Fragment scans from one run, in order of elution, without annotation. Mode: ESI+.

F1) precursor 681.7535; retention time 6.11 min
strong (>30%): 133.084 89.058 177.110 680.106 681.754
medium (5-30%): 87.042 679.426 678.448 674.763 102.066 247.204 451.233 166.088 291.231 221.136 679.113 117.089 188.099 155.098 134.088 171.138 144.077

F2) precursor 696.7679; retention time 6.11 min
strong (>30%): 695.108 694.773 637.318 133.085 696.761 89.059 177.112 85.100 635.346
medium (5-30%): 121.064 577.296 638.326 221.137 517.273 693.345 127.146 457.263 243.149 690.753 291.232 689.071 451.229

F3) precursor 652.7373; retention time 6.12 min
strong (>30%): 89.058 650.748 651.084 133.085 652.731 177.109 221.140 647.058 291.232
medium (5-30%): 647.396 85.100 645.407 645.070 188.101 495.254 407.204 87.042 247.203 649.762 451.231 243.150 265.163

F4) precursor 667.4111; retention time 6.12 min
strong (>30%): 667.407 665.423 133.085 89.058 247.203 665.757 407.201 85.099 451.232 660.089
medium (5-30%): 291.229 660.421 177.111 221.140 188.098 659.754 589.427 121.063 363.173 117.089 662.062 166.088

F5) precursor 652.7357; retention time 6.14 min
strong (>30%): 652.736 133.085 89.058 651.084 650.747 177.111 291.235
medium (5-30%): 166.088 221.140 645.070 451.228 645.416 227.201 155.100 87.042 495.252 144.075 102.066 131.069 407.195 175.096 85.099

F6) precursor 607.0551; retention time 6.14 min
strong (>30%): 133.084 89.058 177.111 607.057
medium (5-30%): 210.120 121.063 247.206 221.137 291.232 147.079 85.099 166.088 227.200 144.075 601.378 127.147 243.151 407.207 124.079 451.231 605.395 188.101

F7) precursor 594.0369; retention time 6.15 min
strong (>30%): 133.084 89.058 177.111 594.030 247.204 85.099 588.354 291.230
medium (5-30%): 166.088 221.138 121.064 495.257 592.383 227.199 188.104 124.078 333.217 155.098 210.117 311.203 144.075 592.043

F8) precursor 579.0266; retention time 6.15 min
strong (>30%): 133.085 89.058 579.019 177.111 221.138
medium (5-30%): 85.100 166.088 144.075 451.233 227.200 188.102 247.202 127.146 121.064 291.230 577.366 165.089 87.042 155.099 573.348 175.098 495.260

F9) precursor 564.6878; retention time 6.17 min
strong (>30%): 133.084 89.057 177.111 85.099 564.681 227.198 221.138
medium (5-30%): 291.230 188.101 166.090 144.076 558.671 247.204 87.041 121.063 451.225 165.088 199.125 355.235 127.147 495.258 102.065

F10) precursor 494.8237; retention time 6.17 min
strong (>30%): 227.199
medium (5-30%): 133.085 228.204 89.058
weak (<5%): 188.100 183.176 177.111

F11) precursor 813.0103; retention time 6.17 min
strong (>30%): 813.012 810.533 227.199 811.037 133.084 89.058
medium (5-30%): 247.205 291.228 221.139 177.110 131.069 805.000 802.016 243.152 87.043 175.093 451.229 85.099 124.079 307.266 802.525 327.197

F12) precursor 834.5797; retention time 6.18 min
strong (>30%): 227.200 834.579
medium (5-30%): 228.203 89.058 133.084 177.110
weak (<5%): 832.553 833.050 817.554

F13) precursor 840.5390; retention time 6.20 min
strong (>30%): 840.539
weak (<5%): 227.199 837.503 836.585 228.204 838.002 838.507 639.352 837.585 133.083

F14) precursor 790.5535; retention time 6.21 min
strong (>30%): 227.200 790.554
medium (5-30%): 228.203 133.084 89.058
weak (<5%): 773.531

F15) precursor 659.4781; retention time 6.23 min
strong (>30%): 227.200
medium (5-30%): 659.477 641.447 228.203 133.085 642.451
weak (<5%): 89.058 177.110

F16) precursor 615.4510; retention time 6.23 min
strong (>30%): 227.199
medium (5-30%): 228.203 615.451 597.419 133.085
weak (<5%): 89.058 598.424

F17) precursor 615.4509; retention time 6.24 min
strong (>30%): 227.200
medium (5-30%): 615.451 597.422 228.203 598.425 133.085
weak (<5%): 89.058

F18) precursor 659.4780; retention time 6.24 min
strong (>30%): 227.200
medium (5-30%): 659.477 228.203 641.447 133.084
weak (<5%): 89.058 642.449

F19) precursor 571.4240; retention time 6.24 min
strong (>30%): 227.200
medium (5-30%): 228.203 553.394 571.424
weak (<5%): 133.084 554.398 89.058

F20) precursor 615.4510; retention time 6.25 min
strong (>30%): 227.200
medium (5-30%): 615.450 597.421 228.203 598.423
weak (<5%): 133.085 89.058

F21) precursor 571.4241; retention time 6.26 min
strong (>30%): 227.200
medium (5-30%): 228.203 553.394 571.425
weak (<5%): 554.398 89.058 133.084

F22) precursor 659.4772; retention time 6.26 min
strong (>30%): 227.200
medium (5-30%): 659.478 228.203 641.449 133.084 89.058
weak (<5%): 642.452

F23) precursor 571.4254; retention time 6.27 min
strong (>30%): 227.200
medium (5-30%): 553.395 228.203 571.425 554.397
weak (<5%): 133.084 89.058

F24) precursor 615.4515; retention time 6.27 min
strong (>30%): 227.200
medium (5-30%): 228.203 615.452 597.421
weak (<5%): 598.425 89.058 133.085

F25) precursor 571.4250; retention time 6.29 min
strong (>30%): 227.200
medium (5-30%): 228.203 553.396 571.424 554.398
weak (<5%): 133.084 89.058

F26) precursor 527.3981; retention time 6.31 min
strong (>30%): 227.200
medium (5-30%): 228.203 509.369
weak (<5%): 527.398 510.371

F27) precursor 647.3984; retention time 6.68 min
strong (>30%): 647.399
medium (5-30%): 644.451
weak (<5%): 644.408 227.198 228.204 645.438 255.226 645.412 229.206 133.083 465.316 645.357 643.448 89.058 285.260 645.873 591.356 585.362 642.398 643.410 325.264 525.343

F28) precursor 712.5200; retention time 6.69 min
strong (>30%): 712.522 325.273 307.264 227.200
medium (5-30%): 326.279 89.057 199.129 133.084 177.113 309.282 228.206 709.419 709.388 308.271 677.498 323.294 419.235 87.041 291.228 710.390 710.464 214.187

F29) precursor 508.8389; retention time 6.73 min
strong (>30%): 255.232 227.200
medium (5-30%): 256.235 89.057 507.295 133.084 508.834 177.109 500.323
weak (<5%): 228.205 211.201 447.273 506.292 293.705 232.130 353.208 188.103

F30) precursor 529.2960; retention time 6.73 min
strong (>30%): 529.297 255.230
medium (5-30%): 457.276 256.236 133.084 303.104 177.108 522.336
weak (<5%): 89.060 231.214 522.838 459.284 166.093 527.313 509.400 527.446 124.081 520.341 526.444 221.138

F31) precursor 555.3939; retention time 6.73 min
strong (>30%): 227.199
medium (5-30%): 228.204 255.232 555.397
weak (<5%): 509.367 133.085

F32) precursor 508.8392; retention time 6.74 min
strong (>30%): 255.230 227.200
medium (5-30%): 256.234 133.085 507.295 228.202 89.057 500.325 508.839
weak (<5%): 465.342 500.824 85.100 211.207 95.086

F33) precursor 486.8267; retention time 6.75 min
strong (>30%): 255.232 485.271
medium (5-30%): 133.086 256.232 413.255 89.061
weak (<5%): 211.204 353.268 123.115

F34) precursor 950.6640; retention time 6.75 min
strong (>30%): 255.231 950.662
medium (5-30%): 256.236 133.083 177.110
weak (<5%): 89.057 946.622 299.258 933.640

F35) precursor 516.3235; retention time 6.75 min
strong (>30%): 516.322 255.231
weak (<5%): 325.274 256.235 513.360 469.308 85.097 239.124 315.143

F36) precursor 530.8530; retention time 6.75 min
strong (>30%): 529.299 255.231
medium (5-30%): 256.233 133.085 89.058 530.856 457.280 177.111 333.185
weak (<5%): 166.088 232.129 522.335 95.084 211.202 254.134 85.095 210.118 124.077 257.235 80.053 303.105 221.141

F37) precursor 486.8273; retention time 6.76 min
strong (>30%): 255.232 485.273
medium (5-30%): 256.233 89.059 211.206 413.246 133.085
weak (<5%): 414.253 188.103 315.217 144.078

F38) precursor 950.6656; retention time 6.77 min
strong (>30%): 255.231 950.664
medium (5-30%): 256.234 133.085 89.057
weak (<5%): 131.068

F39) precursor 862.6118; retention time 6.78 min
strong (>30%): 255.231 862.611
medium (5-30%): 256.234 133.084
weak (<5%): 89.057 177.111

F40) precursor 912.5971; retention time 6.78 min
strong (>30%): 912.596
medium (5-30%): 255.231 256.235 908.651
weak (<5%): 909.444 683.386 909.652 133.084 910.440 257.235

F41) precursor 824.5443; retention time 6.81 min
strong (>30%): 824.544
weak (<5%): 255.231 820.592 256.234 595.330 821.594

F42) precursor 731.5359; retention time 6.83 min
strong (>30%): 255.231 731.536
medium (5-30%): 256.234 713.505 133.085
weak (<5%): 89.058 714.511

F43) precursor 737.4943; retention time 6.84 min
strong (>30%): 735.488
medium (5-30%): 737.495

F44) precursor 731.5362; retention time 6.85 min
strong (>30%): 255.231 731.536
medium (5-30%): 256.235 713.506 133.084 714.508
weak (<5%): 89.058

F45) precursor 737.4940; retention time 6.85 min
strong (>30%): 735.489
medium (5-30%): 737.495

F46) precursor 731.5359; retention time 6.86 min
strong (>30%): 255.231
medium (5-30%): 731.536 256.234 713.505 133.084
weak (<5%): 89.058 714.510

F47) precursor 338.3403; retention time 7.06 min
strong (>30%): 130.110 121.097 135.116 136.121 243.978 304.271 237.137 321.320 97.061

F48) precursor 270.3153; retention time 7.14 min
strong (>30%): 270.311
medium (5-30%): 236.118 206.890 135.115

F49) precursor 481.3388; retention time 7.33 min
strong (>30%): 283.262
medium (5-30%): 89.058 284.264 133.086 177.111 479.329
weak (<5%): 87.042 269.246 221.139 89.034 186.119 107.077 102.065

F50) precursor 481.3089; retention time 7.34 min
strong (>30%): 283.262 481.307
medium (5-30%): 284.265 89.057 133.084 177.110 479.330 221.139
weak (<5%): 239.232

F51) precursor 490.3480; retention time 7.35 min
strong (>30%): 283.263
medium (5-30%): 488.298 284.265 171.136 89.057 488.798
weak (<5%): 166.091 133.083 239.238

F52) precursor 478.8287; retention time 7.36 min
strong (>30%): 283.263
medium (5-30%): 284.265 89.057 133.085 177.109
weak (<5%): 239.233 199.172 131.070

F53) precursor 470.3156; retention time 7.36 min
strong (>30%): 283.262
medium (5-30%): 284.261 133.084 470.320 239.233 166.089 89.059
weak (<5%): 177.110 109.099 403.284 85.101 307.220 283.183 397.271 457.246 400.249

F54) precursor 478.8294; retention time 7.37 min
strong (>30%): 283.262
medium (5-30%): 89.058 284.265 133.085 177.113 239.233
weak (<5%): 175.096 171.140 85.098 123.114 240.236

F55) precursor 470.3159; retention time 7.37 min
strong (>30%): 283.262
medium (5-30%): 284.266 470.316
weak (<5%): 239.231 177.108 133.083 81.067 188.099 144.079 89.056 254.137 285.266 221.136

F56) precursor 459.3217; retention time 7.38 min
strong (>30%): 283.263
medium (5-30%): 133.084 284.265 457.346 89.058 177.111 239.239 155.098
weak (<5%): 285.269 90.059 85.103 134.087 146.094

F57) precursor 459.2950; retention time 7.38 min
strong (>30%): 459.294 283.261
medium (5-30%): 89.058 284.267 133.085 177.111
weak (<5%): 221.139 457.344 239.236 456.292 134.087

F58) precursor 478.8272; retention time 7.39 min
strong (>30%): 283.263
medium (5-30%): 255.230 284.265 89.058 133.084 177.113
weak (<5%): 175.097 466.271 333.191 87.041 171.139 188.101 256.237 470.318 239.240

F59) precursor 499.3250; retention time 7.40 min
strong (>30%): 499.325
medium (5-30%): 283.264
weak (<5%): 284.264 239.234 496.812 496.312 497.352 497.313 89.061 111.116 262.261 177.107 397.245 232.136 395.203 492.832 321.281 133.073 206.208 237.221 102.069 130.086

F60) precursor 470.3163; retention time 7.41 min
strong (>30%): 283.262 284.268
medium (5-30%): 89.058 133.082 239.235 470.313 200.178 177.113 467.283 101.060 171.068 232.132
weak (<5%): 214.170 277.118 90.064 188.105 173.060 333.199 387.730 79.053 87.044 172.064

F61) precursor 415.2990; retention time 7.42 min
strong (>30%): 283.260 133.085 89.058
medium (5-30%): 284.265 177.118 123.114 239.232 163.146 134.091 296.192 240.243 327.203 131.048 286.307 155.149 412.257 85.101 347.211 86.103 87.042 176.219 310.310

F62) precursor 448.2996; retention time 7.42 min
strong (>30%): 283.264 255.231 284.266
medium (5-30%): 239.236 124.080 445.271 367.206 201.076 86.093 429.308 95.083 141.065 87.042 89.057 171.138 391.287 271.109 98.985 175.116 289.283
weak (<5%): 217.108 353.209

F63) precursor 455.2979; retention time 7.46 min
strong (>30%): 455.293
medium (5-30%): 324.339 229.149 453.343 148.120 284.265 309.278 453.249 453.156 171.010 97.100

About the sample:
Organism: Homo sapiens
Acquired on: maXis impact HD
Extract: 90% ethanol-water
Material: stool (fecal swab)
Method: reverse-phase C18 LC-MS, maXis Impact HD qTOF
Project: American Gut Phase 1 - Metabolomics
